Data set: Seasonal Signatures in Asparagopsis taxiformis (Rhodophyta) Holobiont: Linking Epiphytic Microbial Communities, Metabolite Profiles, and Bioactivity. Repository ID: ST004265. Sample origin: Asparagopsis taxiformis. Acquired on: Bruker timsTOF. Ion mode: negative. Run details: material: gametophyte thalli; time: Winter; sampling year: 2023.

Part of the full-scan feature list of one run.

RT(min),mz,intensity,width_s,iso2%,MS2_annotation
6.96,601.7878,7.1e3,6,-,
6.96,309.1744,5.6e3,7,-,
6.96,603.7865,4.8e3,6,-,
6.98,538.5826,2.7e4,6,-,
6.98,540.5805,2.5e4,6,-,
6.98,300.8369,1.8e4,6,-,
6.98,536.5847,1.4e4,6,-,
6.98,542.5786,1.3e4,6,-,
6.98,302.8348,9.7e3,6,-,
6.98,298.8393,8.9e3,6,-,
7.00,305.2163,5.3e3,9,-,
7.01,560.5853,3.8e3,6,-,
7.03,219.1031,4.6e3,5,-,
7.03,342.9383,3.5e3,9,-,
7.07,199.1709,1.2e4,5,-,
7.09,200.8384,3.9e3,8,-,
7.12,180.8275,3.9e3,62,-,
7.15,325.1852,2.0e4,10,-,
7.15,244.8284,4.3e3,7,-,
7.18,618.4918,1.7e5,7,72,
7.18,616.4939,1.3e5,7,-,
7.18,378.7478,1.1e5,7,99,
7.18,614.4959,4.9e4,7,-,
7.18,622.4876,4.8e4,7,-,
7.18,382.7437,3.8e4,7,-,
7.18,116.9287,3.6e4,110,-,
7.18,376.7499,3.5e4,7,-,
7.18,692.5270,2.1e4,7,-,
7.18,690.5300,1.5e4,7,-,
7.18,678.5135,1.3e4,7,-,
7.18,676.5151,9.9e3,7,-,
7.18,680.5112,9.5e3,7,-,
7.18,612.4981,8.7e3,7,-,
7.18,696.5107,8.2e3,7,-,
7.18,624.4851,8.1e3,7,-,
7.18,300.8372,7.8e3,7,-,
7.18,286.8216,7.4e3,7,-,
7.18,190.8813,6.7e3,7,-,
7.18,688.5317,5.5e3,7,-,
7.18,192.8793,5.3e3,7,-,
7.18,674.5171,5.0e3,7,-,
7.18,298.8391,4.6e3,7,-,
7.18,712.4333,4.5e3,7,-,
7.18,302.8346,4.4e3,7,-,
7.18,682.5096,4.2e3,7,-,
7.18,284.8231,3.7e3,9,-,
7.21,293.1786,1.0e4,8,-,
7.25,290.8170,7.7e4,10,100,
7.25,418.6620,8.4e3,9,-,
7.25,688.6561,8.4e3,10,-,
7.25,420.6600,7.8e3,9,-,
7.25,197.0979,7.3e3,6,-,
7.25,366.7283,6.9e3,10,-,
7.25,690.6536,5.4e3,10,-,
7.25,686.6577,5.4e3,10,-,
7.25,644.7059,4.9e3,10,-,
7.25,364.7301,4.6e3,7,-,
7.25,510.6559,4.5e3,8,-,
7.25,642.7082,3.7e3,11,-,
7.27,508.6577,4.2e3,8,-,
7.27,368.7262,3.5e3,8,-,
7.29,357.1355,8.1e3,12,-,
7.29,295.2289,6.9e3,12,-,
7.34,200.8385,6.5e3,6,-,
7.34,198.8406,3.7e3,4,-,
7.40,339.2010,1.3e4,10,-,
7.43,225.1867,6.4e3,6,-,
7.45,653.3033,4.7e3,5,-,
7.50,246.8266,5.7e3,8,-,
7.50,248.8246,5.5e3,6,-,
7.55,213.1867,4.1e3,6,-,
7.61,252.7522,1.1e4,9,-,
7.61,296.7422,7.3e3,8,-,
7.61,254.7502,4.0e3,7,-,
7.61,248.7564,4.0e3,9,-,
7.63,473.2834,1.3e4,6,-,
7.63,250.7542,1.2e4,9,-,
7.63,294.7444,6.5e3,9,-,
7.71,345.0001,4.4e3,5,-,
7.71,297.2442,3.7e3,21,-,
7.89,239.2023,9.9e3,6,-,
7.89,233.1555,4.1e3,7,-,
7.91,391.2500,4.3e4,6,5,
7.91,220.1473,5.4e3,6,-,
7.91,247.1713,4.9e3,6,-,
7.93,273.1508,3.5e3,5,-,
8.02,227.2022,2.9e5,6,2,
8.02,255.2336,5.9e4,11,-,
8.02,638.5142,6.3e3,8,-,
8.02,636.5167,5.9e3,6,-,
8.02,640.5118,5.4e3,6,-,
8.02,172.9109,3.5e3,14,-,
8.05,323.2235,3.7e3,6,-,
8.08,365.1650,1.8e4,9,13,
8.08,443.2430,1.3e4,7,41,
8.08,533.4074,9.4e3,10,-,
8.08,293.1769,6.9e3,9,-,
8.08,419.1521,4.5e3,7,-,
8.08,117.9289,3.8e3,130,-,
8.10,393.2654,4.1e4,7,-,
8.10,247.1712,5.6e3,7,-,
8.10,220.1470,3.7e3,5,-,
8.13,519.3916,7.1e3,11,-,
8.13,250.1457,5.3e3,5,-,
8.15,481.2027,3.7e3,4,-,
8.18,269.2854,9.2e3,5,-,
8.18,341.2702,3.6e3,4,-,
8.25,307.2286,3.8e3,6,-,
8.27,205.1601,1.9e5,6,-,
8.36,253.2180,1.5e5,8,-,
8.38,405.2688,6.9e4,6,-,
8.38,433.3333,4.6e3,6,-,
8.38,427.2500,3.6e3,5,-,
8.42,281.2495,1.2e4,15,-,
8.42,569.3342,4.8e3,5,-,
8.45,172.9108,5.2e3,6,-,
8.51,241.2179,1.1e5,7,-,
8.55,353.3069,2.0e4,7,-,
8.59,403.2533,9.0e3,6,-,
8.68,484.3060,5.9e3,5,-,
8.70,588.5010,4.0e3,57,-,
8.72,279.2335,2.2e4,8,-,
8.77,305.1981,4.2e4,35,9,
8.77,429.2481,5.1e3,74,-,
8.79,352.3230,2.3e4,5,-,
8.79,412.3437,1.3e4,5,-,
8.79,351.2915,1.2e4,7,-,
8.79,334.3127,6.3e3,5,-,
8.79,534.3033,5.3e3,5,-,
8.79,398.3282,4.4e3,5,-,
8.81,267.2336,3.0e4,9,-,
8.86,350.3072,6.2e3,10,-,
8.86,428.3387,4.1e3,10,-,
8.86,167.0716,3.6e3,8,-,
8.91,455.3540,8.5e3,12,-,
8.99,255.2336,4.0e6,6,2,
8.99,585.5298,3.3e4,6,13,
8.99,295.2265,1.2e4,8,-,
8.99,533.4564,1.2e4,6,-,
8.99,323.2215,1.1e4,8,-,
8.99,337.2370,7.7e3,8,-,
8.99,373.2037,5.2e3,6,-,
8.99,313.1927,5.1e3,8,-,
8.99,561.4392,5.0e3,8,-,
8.99,663.5056,4.7e3,6,-,
8.99,729.6269,4.4e3,9,-,
9.02,325.2390,3.9e3,10,-,
9.02,680.6209,3.6e3,100,-,
9.04,461.3646,1.8e4,8,-,
9.04,284.2604,1.4e4,32,-,
9.09,690.2846,3.3e4,33,6,
9.09,658.2788,5.2e3,17,-,
9.09,467.2322,4.1e3,74,-,
9.09,672.2944,3.8e3,16,-,
9.15,815.5898,1.1e4,58,17,
9.15,801.5743,6.3e3,49,-,
9.17,467.2874,2.4e4,62,-,
9.17,676.2725,1.1e4,36,-,
9.20,281.2493,3.1e5,10,2,
9.20,407.2662,9.0e4,66,-,
9.20,443.2430,3.9e4,50,50,
9.20,611.5452,4.1e3,8,-,
9.22,461.3643,2.3e4,8,-,
9.22,295.2650,1.6e4,10,-,
9.25,569.2261,1.0e4,20,-,
9.25,415.1625,4.6e3,17,-,
9.28,695.3131,1.3e5,7,-,
9.28,681.2974,6.7e4,7,-,
9.31,455.2769,6.7e3,11,-,
9.31,476.2766,4.5e3,25,-,
9.31,496.2830,4.2e3,23,-,
9.34,700.3255,6.1e4,23,7,C34H44F2N7O7-
9.34,516.2890,9.1e3,25,-,
9.34,666.3036,6.0e3,25,-,
9.34,640.3039,5.4e3,22,-,
9.36,686.3097,1.1e5,23,6,
9.36,680.3190,9.2e3,23,-,
9.41,453.2716,2.6e4,38,-,
9.41,409.2660,1.0e4,66,-,
9.41,696.6159,7.7e3,39,-,
9.41,732.5920,4.4e3,58,-,
9.46,269.2495,8.9e4,7,-,
9.46,583.2415,1.1e4,11,-,
9.46,468.2898,8.1e3,54,-,
9.46,446.2426,5.0e3,44,-,
9.48,429.1783,4.6e3,16,-,
9.48,697.6191,3.8e3,40,-,
9.48,307.2651,3.8e3,13,-,
9.51,479.3754,3.2e4,7,-,
9.51,465.3592,8.7e3,7,-,
9.54,768.9443,1.7e4,5,-,
9.54,770.9421,1.2e4,5,-,
9.60,242.1768,3.3e4,12,-,C13H24NO3-
9.60,658.2785,2.0e4,12,-,
9.60,672.2939,9.4e3,12,-,
9.65,597.2575,6.8e3,12,-,
9.65,720.2956,3.7e3,11,-,
9.68,157.1237,1.8e4,12,-,
9.68,461.3499,9.0e3,6,-,
9.68,447.3331,7.7e3,6,-,
